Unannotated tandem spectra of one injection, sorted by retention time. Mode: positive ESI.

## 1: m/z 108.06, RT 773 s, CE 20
82.06=999|81.05=879|83.06=755

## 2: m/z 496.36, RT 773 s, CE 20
496.35=999|184.08=605

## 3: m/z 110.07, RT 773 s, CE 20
82.06=999|83.06=699|110.08=394

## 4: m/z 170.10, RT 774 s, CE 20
96.07=999|109.08=487|170.10=472|95.06=338|126.11=233

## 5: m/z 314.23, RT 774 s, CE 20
193.13=999|135.12=428|93.07=411|231.14=410|314.23=389

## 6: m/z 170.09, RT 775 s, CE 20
96.07=999|109.08=382|170.10=357|95.07=255|124.09=187|97.08=180|126.11=143

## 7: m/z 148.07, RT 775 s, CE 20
84.05=999

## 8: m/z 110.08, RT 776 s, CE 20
82.06=999|83.06=707|81.05=383|110.08=324

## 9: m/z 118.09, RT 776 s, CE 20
118.09=999

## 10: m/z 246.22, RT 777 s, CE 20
246.21=999|228.20=186|88.08=185

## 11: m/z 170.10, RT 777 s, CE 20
96.07=999|170.10=478|109.08=385|95.06=295|126.11=209|124.09=184|97.08=167|83.06=127|81.05=99|125.08=84

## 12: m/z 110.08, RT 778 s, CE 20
83.06=999|82.06=945|93.05=503|110.07=390|81.05=387

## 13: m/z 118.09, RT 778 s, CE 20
118.09=999

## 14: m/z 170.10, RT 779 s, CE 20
96.07=999|170.10=333|95.06=242|109.08=196|97.08=186|126.11=169|124.09=145|83.06=125

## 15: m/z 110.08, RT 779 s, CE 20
82.06=999|83.06=941|110.08=492|81.05=478|93.05=474

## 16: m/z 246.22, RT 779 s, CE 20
246.21=999|106.09=225|81.07=196|228.20=195

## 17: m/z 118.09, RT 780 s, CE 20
118.09=999

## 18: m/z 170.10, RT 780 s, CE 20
96.07=999|170.10=522|109.08=445|95.06=349|97.08=243|126.11=214|124.09=139|83.06=120|68.05=70

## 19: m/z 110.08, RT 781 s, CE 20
83.07=999|82.06=818|110.08=809|93.05=500|81.05=390

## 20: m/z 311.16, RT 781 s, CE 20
156.08=999|110.08=489

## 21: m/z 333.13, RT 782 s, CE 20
178.06=999

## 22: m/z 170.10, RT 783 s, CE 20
96.07=999|170.10=506|109.08=312|95.06=223|126.11=185|97.08=174|124.09=141|81.05=92|125.08=73|68.05=70|83.06=66

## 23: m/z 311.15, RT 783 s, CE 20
156.08=999|110.08=323|157.09=133|311.21=117

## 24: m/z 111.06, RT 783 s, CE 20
82.06=999|83.06=743|111.06=723|93.05=312

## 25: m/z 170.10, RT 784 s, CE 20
96.07=999|170.10=566|109.08=329|95.06=261|124.09=194|126.11=179|97.08=168|83.06=160|81.05=75|68.05=73

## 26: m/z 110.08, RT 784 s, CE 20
83.06=999|110.08=984|82.06=977|93.05=845|81.05=479

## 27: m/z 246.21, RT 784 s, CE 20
246.21=999

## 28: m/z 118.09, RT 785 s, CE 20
118.09=999

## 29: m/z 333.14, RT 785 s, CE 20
178.06=999

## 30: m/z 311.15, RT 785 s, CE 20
156.08=999|110.08=362|311.21=154

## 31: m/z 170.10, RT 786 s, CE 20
96.07=999|109.08=353|170.10=320|95.06=218|126.11=196|97.08=195|124.09=140|83.06=93|125.08=70

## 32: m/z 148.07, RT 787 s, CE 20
84.05=999

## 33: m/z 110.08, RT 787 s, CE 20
82.06=999|83.06=789|110.08=620|81.05=512

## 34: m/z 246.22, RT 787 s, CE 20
246.21=999|106.09=268|88.08=254|70.07=236

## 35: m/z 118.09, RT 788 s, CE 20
118.09=999

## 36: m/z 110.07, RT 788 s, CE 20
83.06=999|82.06=927|110.08=594

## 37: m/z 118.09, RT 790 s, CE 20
118.09=999

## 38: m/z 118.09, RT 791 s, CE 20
118.09=999

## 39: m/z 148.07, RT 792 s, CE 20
84.05=999

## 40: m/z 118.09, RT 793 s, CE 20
118.09=999

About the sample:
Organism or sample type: Homo sapiens
Instrument: Bruker Impact II QqTOF
Sample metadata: method: HILIC; SeQuant ZIC-pHILIC Column; Bruker Impact II QqTOF; clinical group: compensated NAFLD-related cirrhosis; material: serum; chromatography: HILIC; SeQuant ZIC-pHILIC Column
Project: Cirrhosis-related metabolomics study
Repository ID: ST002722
